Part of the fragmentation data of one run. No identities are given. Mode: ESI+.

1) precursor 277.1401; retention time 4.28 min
- 95.086 (6)
- 105.069 (6)
- 111.079 (5)
- 130.993 (6)
- 139.072 (6)
- 141.090 (7)
- 144.951 (5)
- 145.100 (5)
- 147.117 (6)
- 155.084 (6)
- 157.125 (6)
- 177.084 (12)
- 187.021 (6)
- 188.968 (5)
- 195.033 (5)
- 199.101 (4)
- 201.158 (6)
- 206.979 (5)
- 223.992 (6)
- 225.098 (7)
- 230.083 (8)
- 232.131 (5)
- 237.979 (4)
- 245.040 (5)
- 269.032 (4)
- 273.103 (5)
- 277.139 (100)

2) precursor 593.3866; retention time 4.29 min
- 139.111 (3)
- 210.213 (3)
- 255.231 (4)
- 265.182 (3)
- 275.107 (3)
- 278.138 (3)
- 307.180 (4)
- 331.003 (3)
- 339.144 (3)
- 393.219 (4)
- 393.258 (4)
- 403.209 (6)
- 419.228 (4)
- 423.175 (3)
- 432.674 (3)
- 435.224 (3)
- 453.248 (3)
- 477.269 (3)
- 537.342 (4)
- 555.248 (4)
- 557.292 (3)
- 557.352 (4)
- 559.206 (3)
- 560.262 (4)
- 590.409 (3)
- 591.256 (5)
- 591.329 (16)
- 593.385 (100)

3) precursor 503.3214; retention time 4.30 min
- 99.043 (5)
- 125.057 (3)
- 129.046 (3)
- 175.076 (4)
- 215.142 (2)
- 219.129 (3)
- 263.124 (3)
- 266.929 (2)
- 274.185 (2)
- 311.228 (2)
- 313.134 (3)
- 355.216 (3)
- 373.221 (5)
- 435.251 (2)
- 447.293 (4)
- 467.152 (3)
- 467.269 (2)
- 468.309 (3)
- 483.304 (4)
- 485.242 (3)
- 486.326 (3)
- 487.281 (2)
- 487.337 (3)
- 500.273 (7)
- 501.206 (6)
- 501.282 (7)
- 501.317 (5)
- 503.316 (100)

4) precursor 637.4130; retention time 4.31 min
- 111.949 (3)
- 118.095 (3)
- 127.074 (3)
- 138.103 (3)
- 157.099 (3)
- 158.999 (3)
- 175.073 (4)
- 178.078 (4)
- 184.071 (4)
- 187.151 (3)
- 191.001 (3)
- 193.117 (3)
- 211.135 (3)
- 231.097 (3)
- 289.170 (4)
- 307.125 (3)
- 307.154 (4)
- 309.172 (3)
- 315.169 (3)
- 351.208 (3)
- 365.181 (3)
- 493.278 (3)
- 555.274 (3)
- 602.026 (3)
- 619.376 (3)
- 635.302 (7)
- 635.370 (22)
- 637.416 (100)

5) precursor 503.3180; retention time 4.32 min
- 109.063 (4)
- 123.081 (2)
- 125.098 (5)
- 135.079 (3)
- 169.120 (2)
- 209.086 (3)
- 213.120 (2)
- 242.116 (2)
- 245.096 (2)
- 263.176 (2)
- 297.155 (2)
- 314.154 (2)
- 419.206 (2)
- 421.235 (2)
- 425.272 (2)
- 447.314 (3)
- 467.215 (2)
- 467.256 (3)
- 483.311 (3)
- 483.359 (2)
- 485.273 (2)
- 487.324 (2)
- 488.296 (2)
- 488.339 (3)
- 496.251 (2)
- 501.283 (6)
- 501.319 (6)
- 503.317 (100)

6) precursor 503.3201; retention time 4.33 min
- 107.081 (2)
- 109.100 (3)
- 123.078 (4)
- 125.097 (4)
- 133.098 (3)
- 153.087 (3)
- 171.106 (2)
- 177.080 (3)
- 203.095 (2)
- 213.143 (3)
- 222.116 (3)
- 229.097 (3)
- 267.155 (4)
- 271.063 (3)
- 289.063 (2)
- 295.151 (2)
- 305.180 (2)
- 309.185 (3)
- 319.187 (3)
- 327.187 (3)
- 338.193 (2)
- 467.284 (5)
- 469.239 (3)
- 486.213 (2)
- 488.349 (2)
- 501.246 (4)
- 501.283 (7)
- 503.318 (100)

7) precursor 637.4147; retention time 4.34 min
- 121.099 (6)
- 135.078 (7)
- 157.147 (5)
- 177.055 (5)
- 177.124 (6)
- 180.091 (6)
- 181.121 (5)
- 183.100 (6)
- 211.065 (6)
- 239.083 (5)
- 245.116 (5)
- 260.077 (7)
- 265.116 (6)
- 309.116 (5)
- 314.160 (6)
- 336.154 (5)
- 371.178 (6)
- 412.244 (5)
- 451.682 (6)
- 471.760 (7)
- 503.314 (5)
- 598.330 (6)
- 604.814 (7)
- 617.359 (8)
- 634.292 (10)
- 634.381 (9)
- 635.372 (41)
- 637.412 (100)

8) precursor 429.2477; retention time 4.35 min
- 81.071 (10)
- 84.079 (12)
- 107.084 (13)
- 125.092 (12)
- 148.996 (13)
- 151.112 (16)
- 163.110 (24)
- 164.115 (10)
- 191.010 (10)
- 204.112 (10)
- 211.130 (14)
- 227.124 (17)
- 243.108 (13)
- 265.145 (11)
- 271.155 (18)
- 295.221 (15)
- 315.121 (11)
- 333.178 (13)
- 366.100 (13)
- 377.268 (11)
- 393.260 (11)
- 395.274 (48)
- 396.285 (16)
- 411.244 (23)
- 412.240 (13)
- 427.212 (36)
- 427.274 (27)
- 429.244 (100)

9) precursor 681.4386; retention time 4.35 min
- 98.045 (4)
- 151.071 (7)
- 206.148 (6)
- 215.076 (5)
- 280.317 (4)
- 300.153 (4)
- 315.039 (4)
- 328.207 (5)
- 331.953 (4)
- 339.145 (5)
- 354.252 (5)
- 356.069 (5)
- 367.200 (5)
- 399.197 (5)
- 403.756 (5)
- 412.180 (5)
- 441.943 (5)
- 455.154 (4)
- 521.259 (5)
- 570.192 (6)
- 594.447 (4)
- 608.372 (4)
- 643.307 (5)
- 678.327 (6)
- 678.388 (14)
- 679.352 (11)
- 679.399 (19)
- 681.438 (100)

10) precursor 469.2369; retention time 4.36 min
- 91.058 (8)
- 126.095 (8)
- 141.098 (9)
- 145.106 (8)
- 149.095 (10)
- 157.029 (9)
- 163.077 (11)
- 191.084 (10)
- 209.159 (8)
- 211.144 (9)
- 227.130 (10)
- 232.050 (9)
- 246.111 (9)
- 250.111 (13)
- 281.209 (9)
- 320.192 (11)
- 343.236 (8)
- 349.203 (9)
- 409.223 (9)
- 420.131 (11)
- 435.275 (15)
- 449.255 (11)
- 450.229 (11)
- 453.275 (11)
- 466.248 (22)
- 467.225 (13)
- 467.267 (34)
- 469.242 (100)

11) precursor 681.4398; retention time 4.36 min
- 133.101 (6)
- 149.094 (8)
- 159.086 (5)
- 169.081 (5)
- 171.111 (5)
- 177.086 (5)
- 183.159 (5)
- 209.119 (6)
- 227.084 (5)
- 265.159 (6)
- 270.175 (6)
- 293.177 (6)
- 313.110 (5)
- 349.229 (6)
- 369.188 (5)
- 386.154 (5)
- 394.145 (6)
- 453.242 (5)
- 472.728 (5)
- 481.187 (5)
- 503.163 (6)
- 621.440 (5)
- 662.358 (5)
- 678.344 (6)
- 678.393 (7)
- 679.317 (18)
- 679.383 (13)
- 681.438 (100)

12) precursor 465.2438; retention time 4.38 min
- 129.974 (9)
- 131.085 (7)
- 133.063 (16)
- 151.115 (8)
- 183.114 (8)
- 187.128 (8)
- 194.071 (8)
- 209.117 (8)
- 230.110 (10)
- 237.094 (8)
- 239.067 (8)
- 249.100 (9)
- 277.015 (8)
- 283.184 (9)
- 285.162 (8)
- 295.192 (10)
- 323.150 (8)
- 361.241 (10)
- 400.724 (8)
- 415.262 (8)
- 427.270 (8)
- 429.182 (10)
- 450.251 (9)
- 455.747 (9)
- 463.226 (11)
- 463.271 (14)
- 463.307 (13)
- 465.243 (100)

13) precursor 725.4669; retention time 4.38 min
- 89.060 (7)
- 105.070 (6)
- 124.087 (6)
- 127.111 (6)
- 161.101 (7)
- 171.099 (6)
- 177.064 (7)
- 184.074 (8)
- 222.090 (6)
- 257.060 (6)
- 267.167 (6)
- 331.155 (6)
- 369.119 (7)
- 411.196 (7)
- 424.160 (7)
- 528.727 (6)
- 541.773 (6)
- 557.303 (7)
- 593.216 (7)
- 679.737 (6)
- 707.341 (6)
- 711.227 (8)
- 722.390 (9)
- 722.451 (9)
- 723.352 (12)
- 723.398 (13)
- 723.914 (6)
- 725.469 (100)

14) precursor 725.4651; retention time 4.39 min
- 127.072 (6)
- 184.073 (8)
- 209.158 (6)
- 294.172 (6)
- 305.149 (7)
- 377.223 (7)
- 379.176 (6)
- 386.147 (6)
- 394.235 (6)
- 421.223 (6)
- 449.302 (6)
- 469.336 (7)
- 477.211 (7)
- 479.250 (6)
- 499.063 (5)
- 507.252 (6)
- 519.312 (8)
- 519.741 (6)
- 537.159 (5)
- 705.427 (10)
- 708.371 (6)
- 710.396 (8)
- 722.057 (7)
- 722.418 (14)
- 722.467 (9)
- 723.386 (17)
- 723.426 (13)
- 725.467 (100)

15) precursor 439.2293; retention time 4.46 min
- 85.062 (7)
- 95.083 (6)
- 101.060 (6)
- 109.102 (9)
- 115.072 (8)
- 125.100 (11)
- 136.951 (6)
- 155.111 (9)
- 161.046 (9)
- 201.157 (7)
- 202.159 (8)
- 225.108 (7)
- 230.152 (6)
- 233.137 (8)
- 243.106 (6)
- 253.131 (7)
- 280.152 (8)
- 285.019 (13)
- 294.112 (13)
- 312.143 (6)
- 346.210 (9)
- 388.266 (7)
- 392.251 (8)
- 422.136 (7)
- 436.270 (10)
- 437.209 (15)
- 437.247 (13)
- 439.230 (100)

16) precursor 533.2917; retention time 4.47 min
- 125.091 (83)
- 149.092 (33)
- 153.087 (33)
- 174.093 (46)
- 191.104 (47)
- 213.131 (44)
- 227.125 (32)
- 289.165 (33)
- 293.207 (42)
- 294.190 (41)
- 327.175 (38)
- 337.703 (38)
- 369.230 (100)
- 371.670 (32)
- 406.255 (34)
- 415.234 (39)
- 417.226 (77)
- 419.237 (63)
- 477.283 (73)
- 485.266 (42)
- 489.264 (32)
- 495.325 (42)
- 515.291 (85)
- 516.302 (47)
- 518.322 (53)
- 530.343 (70)
- 531.278 (53)
- 531.322 (38)

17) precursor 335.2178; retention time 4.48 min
- 85.064 (7)
- 142.048 (4)
- 161.056 (5)
- 161.128 (4)
- 167.106 (6)
- 184.076 (4)
- 184.140 (6)
- 189.118 (5)
- 191.140 (4)
- 207.133 (6)
- 210.117 (4)
- 231.051 (6)
- 241.163 (5)
- 243.068 (5)
- 251.149 (5)
- 254.111 (4)
- 259.192 (4)
- 272.124 (4)
- 274.128 (4)
- 276.175 (6)
- 289.180 (11)
- 316.201 (6)
- 317.178 (6)
- 317.208 (6)
- 318.206 (4)
- 325.139 (5)
- 333.200 (11)
- 335.217 (100)

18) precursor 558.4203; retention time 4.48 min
- 81.067 (19)
- 99.046 (26)
- 107.089 (20)
- 111.081 (22)
- 117.090 (35)
- 119.084 (25)
- 143.108 (25)
- 153.056 (21)
- 175.127 (25)
- 191.141 (23)
- 219.052 (19)
- 233.173 (31)
- 244.155 (24)
- 291.217 (34)
- 315.192 (31)
- 335.220 (19)
- 359.146 (23)
- 413.157 (22)
- 425.285 (27)
- 501.268 (22)
- 503.348 (33)
- 505.355 (35)
- 541.390 (51)
- 543.322 (24)
- 555.280 (100)
- 556.287 (56)
- 556.325 (25)
- 558.427 (51)

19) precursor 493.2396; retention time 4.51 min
- 119.085 (8)
- 147.088 (10)
- 157.099 (7)
- 171.101 (6)
- 175.147 (9)
- 182.023 (6)
- 227.061 (8)
- 245.134 (13)
- 249.107 (30)
- 267.118 (14)
- 277.103 (6)
- 303.179 (7)
- 305.134 (17)
- 310.283 (6)
- 333.207 (7)
- 336.179 (7)
- 355.217 (7)
- 412.817 (8)
- 431.190 (6)
- 459.256 (6)
- 459.323 (7)
- 475.259 (8)
- 477.306 (7)
- 490.255 (7)
- 490.281 (8)
- 491.260 (20)
- 491.301 (28)
- 493.244 (100)

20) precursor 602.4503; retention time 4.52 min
- 125.093 (29)
- 139.116 (31)
- 165.089 (30)
- 211.167 (23)
- 213.033 (22)
- 227.126 (58)
- 231.051 (23)
- 245.071 (25)
- 245.141 (28)
- 249.151 (24)
- 335.225 (26)
- 352.671 (22)
- 385.062 (28)
- 391.231 (31)
- 415.229 (34)
- 469.218 (26)
- 524.709 (23)
- 543.025 (25)
- 567.272 (38)
- 571.292 (27)
- 583.314 (24)
- 585.413 (58)
- 599.248 (40)
- 599.332 (65)
- 600.226 (28)
- 600.306 (66)
- 600.341 (32)
- 602.452 (100)

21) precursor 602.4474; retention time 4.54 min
- 117.068 (35)
- 123.077 (26)
- 135.080 (30)
- 141.948 (24)
- 167.076 (27)
- 171.102 (46)
- 175.129 (36)
- 227.124 (34)
- 233.168 (39)
- 239.138 (23)
- 245.132 (44)
- 265.035 (23)
- 299.135 (24)
- 311.151 (24)
- 387.188 (23)
- 397.170 (23)
- 415.230 (24)
- 436.223 (23)
- 457.169 (25)
- 461.203 (26)
- 525.280 (29)
- 585.430 (41)
- 599.242 (74)
- 599.322 (43)
- 600.265 (46)
- 600.326 (53)
- 600.417 (37)
- 602.440 (100)

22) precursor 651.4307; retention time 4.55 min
- 101.021 (3)
- 123.046 (3)
- 123.074 (3)
- 137.093 (3)
- 138.050 (3)
- 153.091 (4)
- 168.145 (3)
- 184.083 (3)
- 254.111 (3)
- 257.071 (3)
- 305.162 (4)
- 327.189 (3)
- 351.180 (3)
- 358.162 (3)
- 391.205 (3)
- 395.191 (3)
- 415.248 (4)
- 438.190 (3)
- 452.204 (3)
- 475.266 (5)
- 482.260 (3)
- 492.259 (3)
- 613.335 (3)
- 615.215 (3)
- 648.354 (6)
- 649.313 (4)
- 649.362 (13)
- 651.431 (100)

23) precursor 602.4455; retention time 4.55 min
- 111.079 (36)
- 117.090 (63)
- 125.091 (51)
- 127.072 (38)
- 131.071 (36)
- 139.074 (34)
- 153.090 (36)
- 159.026 (34)
- 175.131 (100)
- 179.110 (37)
- 203.130 (36)
- 207.133 (47)
- 215.091 (36)
- 227.128 (38)
- 311.214 (41)
- 403.094 (47)
- 415.243 (48)
- 443.147 (36)
- 541.291 (39)
- 547.341 (40)
- 565.265 (35)
- 567.319 (45)
- 585.423 (75)
- 587.331 (38)
- 599.303 (84)
- 600.252 (78)
- 600.336 (49)
- 602.443 (81)

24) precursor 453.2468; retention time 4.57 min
- 109.065 (7)
- 117.041 (5)
- 121.099 (4)
- 125.094 (15)
- 158.112 (5)
- 177.139 (4)
- 181.121 (5)
- 191.106 (5)
- 193.097 (6)
- 211.092 (5)
- 211.121 (5)
- 227.122 (7)
- 235.126 (4)
- 241.122 (6)
- 246.114 (6)
- 253.187 (5)
- 258.157 (5)
- 272.169 (5)
- 291.179 (6)
- 319.172 (5)
- 387.187 (5)
- 432.268 (5)
- 437.272 (5)
- 450.250 (6)
- 451.181 (5)
- 451.227 (10)
- 451.264 (29)
- 453.244 (100)

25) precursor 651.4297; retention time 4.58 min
- 97.101 (3)
- 99.046 (3)
- 120.086 (3)
- 125.097 (7)
- 127.113 (4)
- 174.077 (3)
- 193.053 (4)
- 211.120 (3)
- 217.105 (5)
- 221.137 (3)
- 234.149 (4)
- 245.156 (4)
- 252.163 (4)
- 263.080 (3)
- 301.125 (4)
- 322.210 (6)
- 366.208 (5)
- 482.154 (3)
- 512.160 (4)
- 577.309 (4)
- 595.328 (7)
- 597.240 (4)
- 630.416 (3)
- 631.365 (4)
- 648.338 (9)
- 649.354 (19)
- 649.397 (14)
- 651.429 (100)

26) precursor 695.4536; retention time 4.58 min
- 109.065 (3)
- 123.082 (3)
- 159.115 (3)
- 189.110 (4)
- 199.099 (3)
- 233.152 (3)
- 253.150 (3)
- 287.167 (3)
- 305.171 (4)
- 347.089 (3)
- 348.132 (4)
- 354.213 (3)
- 363.137 (3)
- 373.185 (3)
- 387.258 (4)
- 399.198 (3)
- 407.192 (4)
- 423.230 (4)
- 451.021 (3)
- 499.171 (3)
- 505.368 (3)
- 530.513 (4)
- 692.399 (5)
- 692.457 (3)
- 693.298 (4)
- 693.350 (4)
- 693.384 (4)
- 695.458 (100)

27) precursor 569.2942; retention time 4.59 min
- 125.097 (4)
- 128.059 (3)
- 135.122 (3)
- 148.086 (4)
- 157.095 (3)
- 161.044 (3)
- 171.093 (3)
- 182.089 (3)
- 189.107 (3)
- 213.107 (6)
- 215.136 (3)
- 245.139 (4)
- 261.119 (3)
- 281.134 (4)
- 328.169 (3)
- 341.246 (3)
- 377.142 (3)
- 395.210 (8)
- 409.194 (3)
- 409.223 (3)
- 410.188 (3)
- 423.198 (4)
- 548.329 (3)
- 552.327 (3)
- 566.384 (12)
- 567.307 (11)
- 567.352 (6)
- 569.290 (100)

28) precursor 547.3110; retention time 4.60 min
- 97.067 (16)
- 125.094 (60)
- 126.112 (16)
- 139.074 (27)
- 171.098 (27)
- 213.110 (31)
- 227.128 (61)
- 231.120 (35)
- 245.137 (57)
- 334.206 (22)
- 341.198 (22)
- 355.212 (47)
- 359.206 (76)
- 369.201 (19)
- 372.245 (18)
- 373.223 (65)
- 383.210 (15)
- 387.234 (79)
- 401.214 (43)
- 493.354 (16)
- 511.298 (45)
- 529.305 (100)
- 530.313 (45)
- 531.292 (18)
- 544.339 (16)
- 545.250 (21)
- 545.305 (43)
- 545.338 (55)

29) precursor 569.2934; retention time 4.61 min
- 120.087 (4)
- 125.092 (3)
- 126.084 (3)
- 139.113 (3)
- 143.065 (4)
- 193.121 (4)
- 201.134 (3)
- 210.104 (3)
- 213.132 (3)
- 253.168 (3)
- 293.208 (3)
- 353.233 (3)
- 387.175 (3)
- 395.207 (6)
- 401.220 (4)
- 409.184 (5)
- 409.212 (3)
- 415.230 (3)
- 424.211 (3)
- 437.216 (3)
- 549.313 (3)
- 552.365 (3)
- 553.304 (5)
- 566.309 (4)
- 566.340 (6)
- 566.380 (5)
- 567.309 (17)
- 569.292 (100)

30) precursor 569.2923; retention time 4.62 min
- 150.118 (3)
- 161.094 (4)
- 167.104 (4)
- 179.112 (3)
- 183.109 (3)
- 209.138 (3)
- 220.105 (3)
- 225.137 (3)
- 227.073 (5)
- 227.136 (3)
- 251.125 (3)
- 313.195 (3)
- 381.183 (4)
- 382.188 (3)
- 395.235 (3)
- 401.206 (4)
- 409.187 (3)
- 415.223 (5)
- 446.193 (3)
- 488.238 (3)
- 551.327 (6)
- 552.319 (3)
- 566.303 (3)
- 566.374 (9)
- 567.282 (7)
- 567.314 (17)
- 567.374 (7)
- 569.292 (100)

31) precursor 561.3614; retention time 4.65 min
- 145.098 (3)
- 165.086 (3)
- 165.128 (3)
- 171.102 (4)
- 190.121 (3)
- 197.083 (3)
- 199.096 (3)
- 213.110 (5)
- 217.142 (2)
- 227.132 (4)
- 243.154 (2)
- 263.069 (2)
- 305.182 (2)
- 355.221 (3)
- 373.252 (3)
- 375.210 (3)
- 397.216 (2)
- 415.229 (4)
- 435.533 (2)
- 463.248 (2)
- 525.223 (2)
- 525.272 (3)
- 525.314 (2)
- 541.305 (4)
- 545.232 (3)
- 545.339 (2)
- 559.317 (5)
- 561.360 (100)

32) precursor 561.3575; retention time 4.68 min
- 123.048 (4)
- 125.093 (5)
- 137.058 (3)
- 149.103 (3)
- 157.083 (3)
- 171.118 (3)
- 183.070 (4)
- 183.112 (7)
- 191.111 (6)
- 199.110 (4)
- 227.130 (7)
- 241.142 (5)
- 249.101 (4)
- 263.163 (4)
- 310.108 (5)
- 315.200 (5)
- 359.212 (3)
- 379.205 (4)
- 387.233 (4)
- 405.141 (4)
- 487.338 (4)
- 499.415 (4)
- 525.346 (4)
- 541.319 (4)
- 541.353 (4)
- 559.325 (11)
- 559.349 (9)
- 561.359 (100)

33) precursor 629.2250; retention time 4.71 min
- 95.085 (15)
- 137.095 (27)
- 173.090 (16)
- 173.129 (21)
- 188.075 (14)
- 213.113 (36)
- 225.023 (26)
- 227.126 (37)
- 243.031 (24)
- 247.027 (25)
- 261.042 (56)
- 283.088 (16)
- 290.031 (13)
- 317.067 (25)
- 353.193 (14)
- 415.242 (20)
- 423.241 (15)
- 441.119 (18)
- 442.273 (14)
- 455.139 (15)
- 577.321 (14)
- 613.356 (14)
- 626.332 (14)
- 627.227 (22)
- 627.299 (59)
- 627.359 (20)
- 627.404 (16)
- 629.220 (100)

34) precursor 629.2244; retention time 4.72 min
- 99.043 (14)
- 186.132 (13)
- 213.110 (19)
- 225.062 (13)
- 227.125 (52)
- 241.028 (16)
- 245.033 (22)
- 247.029 (22)
- 261.040 (52)
- 317.060 (19)
- 333.210 (16)
- 385.100 (18)
- 398.111 (13)
- 415.234 (13)
- 441.122 (66)
- 441.206 (13)
- 443.126 (15)
- 443.227 (14)
- 554.267 (21)
- 555.264 (13)
- 594.297 (13)
- 595.273 (14)
- 626.326 (29)
- 627.229 (17)
- 627.296 (25)
- 627.340 (22)
- 627.384 (21)
- 629.225 (100)

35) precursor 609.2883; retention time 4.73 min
- 183.101 (4)
- 197.078 (4)
- 199.078 (3)
- 209.075 (4)
- 213.138 (3)
- 223.129 (4)
- 227.127 (13)
- 233.108 (3)
- 245.066 (6)
- 249.145 (3)
- 267.178 (6)
- 341.184 (5)
- 387.256 (4)
- 389.074 (3)
- 417.921 (3)
- 421.176 (5)
- 423.196 (7)
- 424.206 (4)
- 435.195 (11)
- 447.284 (4)
- 572.359 (3)
- 589.372 (4)
- 605.006 (3)
- 606.339 (6)
- 607.269 (5)
- 607.339 (10)
- 607.382 (7)
- 609.288 (100)

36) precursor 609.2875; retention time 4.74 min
- 143.106 (3)
- 155.107 (2)
- 209.078 (6)
- 227.119 (3)
- 281.150 (2)
- 284.154 (3)
- 291.194 (3)
- 324.222 (4)
- 359.178 (3)
- 400.242 (2)
- 403.187 (3)
- 421.188 (4)
- 423.202 (9)
- 424.204 (4)
- 427.240 (4)
- 435.200 (4)
- 465.241 (3)
- 571.317 (3)
- 588.339 (7)
- 593.275 (5)
- 593.369 (4)
- 606.324 (6)
- 606.388 (4)
- 607.254 (3)
- 607.318 (15)
- 607.342 (14)
- 607.388 (5)
- 609.289 (100)

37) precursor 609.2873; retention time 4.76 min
- 123.078 (4)
- 151.105 (4)
- 161.103 (4)
- 196.084 (4)
- 209.072 (8)
- 209.152 (5)
- 229.144 (5)
- 245.154 (5)
- 336.193 (4)
- 393.084 (4)
- 409.205 (4)
- 418.204 (4)
- 418.263 (4)
- 421.203 (4)
- 423.200 (7)
- 435.199 (5)
- 439.228 (4)
- 445.231 (4)
- 446.741 (4)
- 519.307 (4)
- 539.294 (4)
- 557.338 (5)
- 606.334 (9)
- 606.401 (16)
- 607.311 (10)
- 607.351 (8)
- 607.394 (9)
- 609.287 (100)

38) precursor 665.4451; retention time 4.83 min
- 135.116 (2)
- 148.088 (1)
- 149.091 (1)
- 177.051 (1)
- 181.111 (1)
- 195.063 (1)
- 227.131 (1)
- 264.114 (1)
- 272.164 (1)
- 291.993 (1)
- 345.249 (2)
- 347.214 (2)
- 348.205 (1)
- 351.180 (2)
- 428.214 (1)
- 438.248 (1)
- 491.725 (1)
- 493.271 (1)
- 531.353 (1)
- 535.324 (1)
- 627.231 (2)
- 627.279 (2)
- 646.346 (3)
- 662.391 (2)
- 662.442 (2)
- 663.340 (4)
- 663.406 (4)
- 665.446 (100)

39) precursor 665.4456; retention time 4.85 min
- 125.093 (2)
- 132.827 (2)
- 143.110 (2)
- 145.103 (2)
- 155.056 (2)
- 185.102 (2)
- 202.124 (2)
- 209.114 (2)
- 219.138 (2)
- 251.119 (3)
- 293.153 (2)
- 337.150 (2)
- 351.188 (2)
- 351.219 (2)
- 380.184 (2)
- 435.233 (2)
- 481.281 (2)
- 536.788 (2)
- 552.111 (2)
- 567.317 (2)
- 613.340 (2)
- 627.249 (2)
- 662.375 (2)
- 663.238 (2)
- 663.385 (7)
- 663.421 (6)
- 663.795 (2)
- 665.443 (100)

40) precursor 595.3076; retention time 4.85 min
- 77.059 (6)
- 107.089 (7)
- 115.072 (7)
- 117.091 (45)
- 128.063 (7)
- 135.118 (6)
- 155.121 (7)
- 159.081 (6)
- 175.134 (36)
- 209.077 (12)
- 210.121 (9)
- 233.175 (12)
- 251.164 (9)
- 266.134 (10)
- 336.199 (7)
- 371.175 (6)
- 462.209 (7)
- 541.317 (7)
- 543.374 (7)
- 559.353 (6)
- 575.317 (6)
- 579.294 (6)
- 581.285 (9)
- 591.343 (7)
- 592.327 (9)
- 593.284 (14)
- 593.349 (21)
- 595.303 (100)

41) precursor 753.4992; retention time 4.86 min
- 135.114 (3)
- 159.080 (4)
- 183.066 (6)
- 245.190 (3)
- 265.330 (4)
- 295.133 (3)
- 299.203 (3)
- 309.037 (5)
- 348.198 (3)
- 363.196 (4)
- 369.195 (3)
- 397.228 (5)
- 417.269 (5)
- 422.220 (3)
- 465.289 (4)
- 487.269 (3)
- 511.503 (3)
- 527.321 (4)
- 540.032 (3)
- 591.326 (5)
- 654.425 (4)
- 721.236 (4)
- 737.395 (4)
- 750.465 (5)
- 750.554 (6)
- 751.355 (6)
- 751.427 (10)
- 753.496 (100)

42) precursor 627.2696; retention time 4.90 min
- 143.107 (8)
- 145.089 (8)
- 149.098 (9)
- 173.136 (8)
- 189.107 (8)
- 191.106 (8)
- 213.109 (8)
- 227.058 (19)
- 227.127 (23)
- 227.935 (12)
- 231.056 (10)
- 245.070 (17)
- 261.038 (16)
- 293.180 (9)
- 439.167 (18)
- 453.179 (20)
- 542.003 (8)
- 560.011 (12)
- 593.365 (10)
- 609.338 (8)
- 623.038 (11)
- 623.296 (9)
- 624.033 (100)
- 624.312 (30)
- 624.423 (9)
- 625.045 (14)
- 625.312 (27)
- 627.268 (66)

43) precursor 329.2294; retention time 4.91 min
- 81.070 (6)
- 99.015 (4)
- 99.079 (4)
- 123.080 (4)
- 124.119 (3)
- 125.094 (12)
- 141.080 (4)
- 149.098 (3)
- 155.114 (4)
- 196.126 (5)
- 197.124 (4)
- 208.137 (5)
- 223.113 (4)
- 225.143 (4)
- 238.047 (5)
- 263.201 (4)
- 265.066 (5)
- 277.210 (5)
- 279.232 (4)
- 281.135 (4)
- 288.159 (5)
- 295.230 (7)
- 303.142 (4)
- 311.216 (5)
- 313.061 (5)
- 327.126 (4)
- 327.212 (8)
- 329.229 (100)

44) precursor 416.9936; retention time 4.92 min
- 123.085 (13)
- 124.007 (11)
- 125.095 (14)
- 145.064 (10)
- 158.974 (80)
- 159.978 (13)
- 160.974 (57)
- 161.977 (15)
- 162.970 (8)
- 167.106 (11)
- 167.159 (9)
- 184.118 (8)
- 186.053 (11)
- 207.062 (14)
- 223.085 (10)
- 230.119 (9)
- 239.147 (10)
- 304.196 (11)
- 329.152 (9)
- 353.214 (12)
- 355.129 (13)
- 372.247 (9)
- 381.220 (10)
- 414.211 (15)
- 414.988 (27)
- 415.243 (43)
- 415.306 (17)
- 416.993 (100)

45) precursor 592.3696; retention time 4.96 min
- 125.096 (15)
- 171.097 (45)
- 189.112 (25)
- 213.111 (15)
- 227.127 (99)
- 245.137 (31)
- 369.227 (39)
- 387.239 (67)
- 388.237 (30)
- 397.216 (11)
- 399.231 (14)
- 401.218 (38)
- 402.220 (22)
- 409.219 (17)
- 415.234 (77)
- 416.236 (12)
- 437.210 (14)
- 539.326 (40)
- 557.328 (100)
- 558.334 (42)
- 559.343 (16)
- 572.303 (19)
- 575.339 (23)
- 576.348 (12)
- 589.328 (24)
- 589.375 (18)
- 590.312 (28)
- 592.373 (23)

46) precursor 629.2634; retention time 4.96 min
- 125.095 (11)
- 151.013 (6)
- 171.097 (10)
- 225.023 (21)
- 227.128 (24)
- 228.129 (12)
- 241.036 (6)
- 243.033 (33)
- 259.044 (7)
- 261.039 (43)
- 262.044 (9)
- 269.046 (11)
- 287.059 (12)
- 299.062 (19)
- 317.074 (16)
- 385.135 (10)
- 387.237 (36)
- 388.243 (9)
- 441.153 (11)
- 445.239 (7)
- 469.154 (14)
- 470.151 (7)
- 471.253 (11)
- 613.371 (16)
- 627.254 (12)
- 627.303 (8)
- 627.342 (13)
- 629.263 (100)

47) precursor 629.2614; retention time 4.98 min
- 121.089 (8)
- 125.093 (12)
- 171.098 (13)
- 225.021 (20)
- 227.124 (42)
- 243.031 (24)
- 244.033 (11)
- 251.032 (8)
- 261.040 (79)
- 262.037 (9)
- 299.058 (20)
- 317.067 (26)
- 387.237 (31)
- 388.251 (8)
- 413.123 (15)
- 414.125 (9)
- 441.157 (16)
- 469.157 (21)
- 470.158 (15)
- 471.150 (12)
- 611.352 (9)
- 613.363 (8)
- 626.348 (10)
- 627.238 (8)
- 627.289 (16)
- 627.340 (10)
- 627.359 (11)
- 629.256 (100)

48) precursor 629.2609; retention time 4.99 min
- 95.048 (8)
- 125.095 (7)
- 163.072 (9)
- 171.103 (11)
- 189.009 (8)
- 199.006 (8)
- 207.099 (7)
- 225.017 (12)
- 227.124 (36)
- 243.029 (21)
- 244.034 (9)
- 261.040 (43)
- 263.080 (8)
- 299.055 (25)
- 317.078 (9)
- 331.194 (7)
- 387.241 (18)
- 388.243 (12)
- 399.246 (9)
- 425.270 (11)
- 441.161 (9)
- 469.143 (16)
- 609.333 (11)
- 613.348 (12)
- 626.356 (18)
- 627.278 (15)
- 627.322 (22)
- 629.260 (100)

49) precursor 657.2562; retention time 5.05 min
- 117.089 (13)
- 125.097 (12)
- 171.097 (10)
- 175.134 (11)
- 189.110 (10)
- 225.020 (34)
- 227.127 (83)
- 228.132 (17)
- 243.033 (25)
- 261.042 (88)
- 279.050 (10)
- 299.060 (13)
- 317.067 (15)
- 397.225 (10)
- 413.125 (24)
- 414.134 (11)
- 415.233 (13)
- 453.248 (9)
- 469.150 (61)
- 470.160 (21)
- 471.156 (9)
- 471.258 (19)
- 623.344 (14)
- 641.351 (15)
- 654.351 (11)
- 655.267 (9)
- 655.347 (11)
- 657.256 (100)

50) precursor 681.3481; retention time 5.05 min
- 95.088 (4)
- 117.071 (4)
- 143.086 (4)
- 149.093 (7)
- 163.112 (4)
- 177.053 (4)
- 189.109 (5)
- 209.113 (4)
- 209.155 (5)
- 223.127 (6)
- 323.180 (4)
- 337.238 (5)
- 383.154 (4)
- 427.313 (4)
- 453.181 (4)
- 454.174 (4)
- 493.245 (6)
- 509.264 (4)
- 579.324 (4)
- 635.361 (4)
- 676.485 (4)
- 677.387 (4)
- 678.329 (6)
- 678.394 (4)
- 679.315 (7)
- 679.385 (7)
- 679.459 (100)
- 681.346 (68)

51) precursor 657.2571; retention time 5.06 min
- 117.090 (18)
- 165.093 (7)
- 171.099 (15)
- 175.130 (20)
- 187.010 (7)
- 191.107 (7)
- 225.017 (18)
- 227.127 (82)
- 228.131 (23)
- 233.179 (13)
- 243.030 (41)
- 261.041 (96)
- 262.044 (13)
- 291.203 (7)
- 413.124 (31)
- 415.216 (9)
- 453.242 (7)
- 467.154 (9)
- 469.151 (38)
- 470.155 (18)
- 471.153 (17)
- 471.257 (11)
- 487.163 (8)
- 654.341 (15)
- 654.378 (7)
- 655.327 (11)
- 655.387 (9)
- 657.257 (100)
